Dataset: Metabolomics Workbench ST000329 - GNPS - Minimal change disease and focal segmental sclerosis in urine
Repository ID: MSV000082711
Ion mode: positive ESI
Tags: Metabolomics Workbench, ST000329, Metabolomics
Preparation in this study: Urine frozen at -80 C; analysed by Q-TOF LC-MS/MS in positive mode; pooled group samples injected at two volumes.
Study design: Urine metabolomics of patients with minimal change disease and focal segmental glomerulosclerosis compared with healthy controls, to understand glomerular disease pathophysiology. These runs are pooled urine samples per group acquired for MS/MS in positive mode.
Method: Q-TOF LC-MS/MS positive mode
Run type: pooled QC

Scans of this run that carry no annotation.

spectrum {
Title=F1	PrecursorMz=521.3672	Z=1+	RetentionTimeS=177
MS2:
81.018:26
94.023:10
136.048:100
137.175:5
192.130:6
221.174:8
250.173:18
266.168:4
304.146:5
406.279:5
}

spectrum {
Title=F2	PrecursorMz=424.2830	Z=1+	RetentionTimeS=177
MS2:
89.067:100
96.990:65
106.088:39
107.869:39
118.130:35
133.099:33
140.825:34
225.210:82
286.293:39
359.807:41
}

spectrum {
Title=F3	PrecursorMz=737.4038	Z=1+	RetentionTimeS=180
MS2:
136.032:4
157.119:7
305.181:7
317.149:6
363.232:10
415.319:6
445.749:60
445.949:7
605.567:6
737.397:100
}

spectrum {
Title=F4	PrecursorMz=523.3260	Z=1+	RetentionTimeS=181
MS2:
83.008:17
101.078:18
166.026:17
211.096:19
267.189:40
375.322:19
403.279:22
463.299:100
463.378:17
479.317:22
}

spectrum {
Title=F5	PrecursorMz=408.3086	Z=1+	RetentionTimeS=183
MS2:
81.018:100
94.024:34
95.034:7
108.044:10
122.057:14
136.073:14
164.103:10
192.134:11
206.152:9
250.174:30
}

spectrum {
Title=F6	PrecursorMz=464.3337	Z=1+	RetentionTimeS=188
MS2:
120.038:11
120.057:4
222.088:6
229.847:3
236.930:8
237.002:3
367.269:15
446.409:4
446.468:4
464.332:100
}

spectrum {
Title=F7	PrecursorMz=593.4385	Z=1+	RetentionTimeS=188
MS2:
114.060:9
136.046:6
179.092:6
205.790:8
321.228:6
337.898:4
351.035:17
385.265:5
571.129:5
593.436:100
}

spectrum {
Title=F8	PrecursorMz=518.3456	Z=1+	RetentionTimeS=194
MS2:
97.098:2
120.044:23
154.089:5
195.129:4
236.090:61
236.285:2
339.292:2
410.801:2
458.324:19
518.344:100
}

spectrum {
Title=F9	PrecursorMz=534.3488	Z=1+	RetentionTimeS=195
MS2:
42.031:13
136.045:100
136.132:6
139.133:5
167.874:4
208.093:4
298.303:5
359.166:5
421.310:8
462.525:9
}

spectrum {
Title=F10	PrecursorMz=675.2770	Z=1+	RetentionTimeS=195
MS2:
89.071:58
202.908:34
219.173:94
236.813:37
267.131:89
292.184:100
401.045:37
441.231:44
502.119:44
627.216:34
}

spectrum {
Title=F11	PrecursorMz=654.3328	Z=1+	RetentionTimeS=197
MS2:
46.040:15
216.922:19
310.280:29
311.298:25
355.327:18
388.157:21
393.073:16
525.172:21
581.236:72
637.305:100
}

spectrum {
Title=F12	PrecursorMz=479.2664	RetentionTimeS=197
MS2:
80.946:100
80.973:28
83.044:17
188.036:32
204.842:15
222.985:16
407.005:15
411.303:15
421.282:71
477.318:31
}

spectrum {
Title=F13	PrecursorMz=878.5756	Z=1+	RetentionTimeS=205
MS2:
149.056:26
415.169:22
527.299:56
581.234:55
637.297:100
675.342:42
693.368:63
731.401:37
749.407:46
793.190:24
}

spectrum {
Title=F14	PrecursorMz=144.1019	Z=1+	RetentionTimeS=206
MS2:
58.067:29
58.084:12
68.077:8
84.084:9
84.944:8
87.027:17
144.100:100
}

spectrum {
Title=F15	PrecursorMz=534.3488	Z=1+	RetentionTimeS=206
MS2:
45.033:9
55.951:5
109.060:7
136.048:100
136.125:6
147.054:6
330.112:6
396.733:6
431.407:13
522.383:5
}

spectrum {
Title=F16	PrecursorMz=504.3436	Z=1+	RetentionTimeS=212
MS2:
44.051:15
44.069:5
86.070:8
87.039:14
114.065:100
143.002:7
195.119:12
234.939:10
384.218:8
467.262:5
}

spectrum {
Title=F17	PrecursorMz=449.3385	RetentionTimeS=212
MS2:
40.028:4
59.062:100
59.084:17
59.898:4
69.080:4
246.882:3
270.812:4
321.312:4
347.055:3
440.159:4
}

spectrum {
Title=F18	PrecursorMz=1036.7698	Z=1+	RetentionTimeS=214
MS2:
89.059:7
92.971:9
177.142:5
293.032:70
293.082:15
486.511:8
526.172:11
931.672:7
1019.714:8
1036.774:100
}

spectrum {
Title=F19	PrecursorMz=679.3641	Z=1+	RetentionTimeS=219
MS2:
59.061:100
335.184:4
453.124:4
509.183:22
565.240:10
621.315:7
}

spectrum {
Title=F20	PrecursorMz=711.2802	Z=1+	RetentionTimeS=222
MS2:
56.040:9
88.081:10
90.982:8
194.855:14
575.897:8
643.297:100
643.478:6
644.297:11
646.438:7
651.572:6
}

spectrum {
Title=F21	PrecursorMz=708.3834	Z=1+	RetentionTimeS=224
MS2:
88.076:100
198.965:7
388.865:12
418.065:7
423.238:16
453.151:11
546.344:7
621.300:17
622.329:9
638.792:9
}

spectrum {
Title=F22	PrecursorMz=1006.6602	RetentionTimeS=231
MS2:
599.317:40
635.247:20
653.257:52
691.310:16
709.325:94
747.374:24
765.383:99
803.427:17
821.449:80
1006.659:100
}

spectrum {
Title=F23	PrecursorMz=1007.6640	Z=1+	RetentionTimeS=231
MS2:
653.257:52
654.260:30
691.312:22
709.321:55
710.323:51
765.381:53
766.387:68
821.449:33
822.449:61
1007.663:100
}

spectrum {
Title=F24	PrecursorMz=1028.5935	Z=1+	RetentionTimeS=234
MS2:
240.231:1
253.132:2
316.950:1
396.763:1
501.730:1
541.755:1
631.033:1
974.945:1
977.370:1
1028.595:100
}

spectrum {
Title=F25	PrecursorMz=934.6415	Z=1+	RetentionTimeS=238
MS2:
415.176:13
471.240:19
527.298:46
581.240:28
637.301:46
675.351:22
693.363:78
731.414:43
749.425:100
934.639:34
}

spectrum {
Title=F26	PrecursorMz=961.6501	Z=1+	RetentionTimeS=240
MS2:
45.045:100
282.167:3
346.339:4
467.183:3
714.170:5
716.484:6
743.515:6
847.810:4
931.166:3
961.657:83
}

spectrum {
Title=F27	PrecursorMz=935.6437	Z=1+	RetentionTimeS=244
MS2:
471.243:36
527.298:72
528.294:49
637.310:49
638.305:60
694.356:62
732.407:52
749.437:56
750.427:100
935.653:61
}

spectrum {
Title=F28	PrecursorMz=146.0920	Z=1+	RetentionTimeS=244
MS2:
44.048:100
72.968:8
73.066:9
103.959:14
103.992:7
128.059:13
128.101:7
143.179:8
}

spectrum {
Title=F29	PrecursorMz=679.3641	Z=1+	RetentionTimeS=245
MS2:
59.061:100
133.088:14
240.017:5
300.271:4
334.282:23
366.067:4
491.376:5
584.148:11
650.269:4
665.132:4
}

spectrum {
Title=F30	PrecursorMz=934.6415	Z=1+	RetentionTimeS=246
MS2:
426.325:28
471.233:36
527.284:100
581.229:50
619.293:52
637.294:52
693.365:41
731.405:90
749.425:68
899.625:28
}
